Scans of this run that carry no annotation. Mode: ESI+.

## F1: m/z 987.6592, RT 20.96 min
226.951; 2 / 985.678; 5 / 987.660; 100

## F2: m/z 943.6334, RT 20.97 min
90.977; 3 / 943.635; 100

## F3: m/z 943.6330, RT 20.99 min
941.654; 3 / 943.634; 100

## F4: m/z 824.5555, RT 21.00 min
226.953; 1 / 309.279; 5 / 310.284; 2 / 822.080; 1 / 822.577; 1 / 824.556; 100

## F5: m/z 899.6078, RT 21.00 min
899.608; 100

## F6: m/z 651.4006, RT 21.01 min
615.424; 11 / 616.427; 4 / 649.459; 100 / 651.401; 29

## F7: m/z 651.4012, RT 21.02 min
615.424; 13 / 616.427; 4 / 649.459; 100 / 651.402; 33

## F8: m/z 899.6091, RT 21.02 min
899.607; 100

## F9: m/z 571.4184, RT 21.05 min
571.367; 4 / 571.419; 100

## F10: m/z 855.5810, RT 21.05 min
90.977; 4 / 158.965; 4 / 226.951; 12 / 824.555; 97 / 825.059; 75 / 825.558; 25 / 826.061; 6 / 855.581; 100

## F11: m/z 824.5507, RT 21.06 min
309.279; 7 / 310.282; 1 / 822.076; 1 / 822.581; 1 / 824.554; 100

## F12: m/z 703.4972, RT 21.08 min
90.977; 8 / 158.964; 3 / 226.952; 27 / 362.927; 3 / 634.445; 3 / 701.474; 2 / 701.943; 2 / 703.496; 100

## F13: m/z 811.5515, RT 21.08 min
90.976; 3 / 265.963; 2 / 309.280; 6 / 811.549; 100

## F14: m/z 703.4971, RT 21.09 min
90.977; 6 / 226.952; 16 / 294.939; 1 / 362.927; 3 / 634.445; 2 / 672.437; 1 / 701.478; 2 / 703.497; 100

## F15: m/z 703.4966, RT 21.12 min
90.977; 5 / 158.965; 2 / 226.951; 14 / 294.942; 2 / 362.928; 3 / 634.444; 2 / 701.452; 2 / 703.497; 100

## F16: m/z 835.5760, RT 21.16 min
90.977; 5 / 226.952; 8 / 362.928; 3 / 430.915; 2 / 833.044; 8 / 833.550; 11 / 834.043; 4 / 835.576; 100

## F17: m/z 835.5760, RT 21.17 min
90.977; 2 / 226.952; 2 / 362.926; 1 / 430.916; 1 / 551.305; 1 / 634.441; 1 / 833.045; 3 / 833.551; 4 / 834.047; 1 / 835.576; 100

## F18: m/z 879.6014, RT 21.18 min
226.951; 3 / 265.963; 3 / 877.586; 5 / 879.601; 100

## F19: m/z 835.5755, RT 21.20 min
90.977; 2 / 158.964; 1 / 226.952; 3 / 362.927; 1 / 430.913; 1 / 551.303; 1 / 833.042; 2 / 833.547; 2 / 834.045; 1 / 835.576; 100

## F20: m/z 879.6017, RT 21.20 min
90.977; 1 / 226.951; 1 / 265.963; 1 / 595.330; 2 / 877.588; 2 / 879.602; 100

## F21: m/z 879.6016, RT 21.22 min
226.952; 1 / 265.964; 1 / 595.331; 2 / 877.589; 1 / 879.601; 100

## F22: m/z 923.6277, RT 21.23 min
90.977; 2 / 226.953; 2 / 639.360; 1 / 921.614; 2 / 923.628; 100

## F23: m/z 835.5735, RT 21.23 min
90.977; 4 / 226.952; 5 / 362.926; 3 / 430.914; 2 / 833.044; 3 / 833.548; 6 / 834.046; 2 / 835.576; 100

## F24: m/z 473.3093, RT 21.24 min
473.309; 100 / 473.344; 5

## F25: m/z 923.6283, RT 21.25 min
226.952; 1 / 639.355; 1 / 921.612; 2 / 923.629; 100

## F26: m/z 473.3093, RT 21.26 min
472.303; 1 / 473.309; 100 / 473.344; 4

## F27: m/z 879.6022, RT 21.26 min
90.977; 2 / 226.951; 3 / 877.584; 5 / 879.602; 100

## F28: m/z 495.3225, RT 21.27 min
90.977; 2 / 226.953; 5 / 495.322; 100

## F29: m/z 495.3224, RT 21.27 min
90.977; 1 / 226.952; 4 / 311.296; 1 / 495.322; 100

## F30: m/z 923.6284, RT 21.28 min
639.354; 1 / 921.613; 4 / 923.628; 100

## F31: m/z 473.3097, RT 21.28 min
472.302; 2 / 473.309; 100 / 473.346; 7

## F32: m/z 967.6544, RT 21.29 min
90.977; 2 / 683.382; 2 / 965.638; 4 / 967.655; 100

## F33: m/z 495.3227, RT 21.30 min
90.977; 1 / 158.965; 1 / 226.952; 3 / 311.295; 1 / 495.322; 100

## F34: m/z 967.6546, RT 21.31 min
226.951; 2 / 683.385; 1 / 965.639; 4 / 967.653; 100

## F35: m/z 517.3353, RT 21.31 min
311.293; 1 / 517.335; 100

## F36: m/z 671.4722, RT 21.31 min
90.977; 2 / 129.987; 1 / 226.952; 3 / 265.963; 5 / 309.280; 2 / 311.295; 2 / 635.909; 2 / 669.930; 2 / 671.471; 100

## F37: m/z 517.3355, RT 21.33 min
311.295; 2 / 517.335; 100

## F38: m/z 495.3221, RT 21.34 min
90.977; 2 / 158.964; 1 / 226.952; 5 / 311.295; 2 / 495.323; 100

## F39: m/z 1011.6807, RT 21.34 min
90.977; 3 / 1009.664; 5 / 1011.679; 100

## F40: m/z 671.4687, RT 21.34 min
226.953; 2 / 265.963; 3 / 309.278; 2 / 311.293; 1 / 671.470; 100

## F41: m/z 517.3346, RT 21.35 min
226.952; 1 / 311.294; 2 / 312.298; 1 / 517.334; 100

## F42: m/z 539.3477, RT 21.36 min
129.989; 1 / 200.954; 1 / 226.951; 1 / 265.962; 3 / 311.295; 2 / 539.347; 100

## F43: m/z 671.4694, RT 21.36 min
90.977; 1 / 129.988; 1 / 226.952; 2 / 265.964; 3 / 309.279; 2 / 311.294; 1 / 671.471; 100

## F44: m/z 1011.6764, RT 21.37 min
90.977; 5 / 1009.674; 6 / 1011.678; 100

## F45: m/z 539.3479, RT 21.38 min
90.977; 1 / 129.987; 1 / 200.951; 1 / 226.952; 1 / 265.963; 3 / 311.296; 2 / 312.298; 1 / 539.347; 100

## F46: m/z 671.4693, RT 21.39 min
90.977; 2 / 226.951; 2 / 265.963; 2 / 309.279; 1 / 311.295; 1 / 671.471; 100

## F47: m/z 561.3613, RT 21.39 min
311.294; 2 / 561.361; 100

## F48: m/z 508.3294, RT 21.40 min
507.329; 16 / 508.329; 100

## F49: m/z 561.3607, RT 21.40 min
311.296; 2 / 561.361; 100

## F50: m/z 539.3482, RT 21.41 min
90.977; 1 / 129.988; 1 / 226.952; 1 / 265.963; 3 / 311.295; 2 / 539.348; 100

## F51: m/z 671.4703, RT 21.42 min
90.977; 1 / 226.951; 1 / 265.963; 2 / 309.278; 2 / 311.295; 1 / 671.470; 100

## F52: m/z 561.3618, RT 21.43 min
311.295; 2 / 530.341; 1 / 561.361; 100

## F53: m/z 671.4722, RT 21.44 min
90.977; 1 / 226.952; 2 / 265.963; 1 / 309.279; 2 / 311.295; 2 / 671.471; 100

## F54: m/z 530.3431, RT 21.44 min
530.343; 100

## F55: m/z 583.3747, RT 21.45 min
552.356; 2 / 583.374; 100

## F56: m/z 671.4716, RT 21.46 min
90.976; 1 / 129.988; 1 / 226.951; 1 / 265.962; 1 / 309.280; 1 / 311.295; 2 / 671.471; 100

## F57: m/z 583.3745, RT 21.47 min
226.953; 1 / 242.926; 2 / 311.295; 2 / 583.374; 100

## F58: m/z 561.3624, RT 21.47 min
311.296; 2 / 561.361; 100

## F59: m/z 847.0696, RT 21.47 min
309.279; 4 / 847.070; 100

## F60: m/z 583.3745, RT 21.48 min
226.953; 1 / 242.926; 2 / 311.297; 3 / 552.358; 2 / 583.375; 100

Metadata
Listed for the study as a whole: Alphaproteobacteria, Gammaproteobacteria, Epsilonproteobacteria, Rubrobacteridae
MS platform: maXis
Study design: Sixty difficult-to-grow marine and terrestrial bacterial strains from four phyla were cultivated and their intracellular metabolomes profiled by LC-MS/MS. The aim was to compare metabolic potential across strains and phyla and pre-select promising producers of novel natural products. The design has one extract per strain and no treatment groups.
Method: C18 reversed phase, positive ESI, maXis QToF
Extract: acetone extract of biomass
Material: bacterial cells
Study: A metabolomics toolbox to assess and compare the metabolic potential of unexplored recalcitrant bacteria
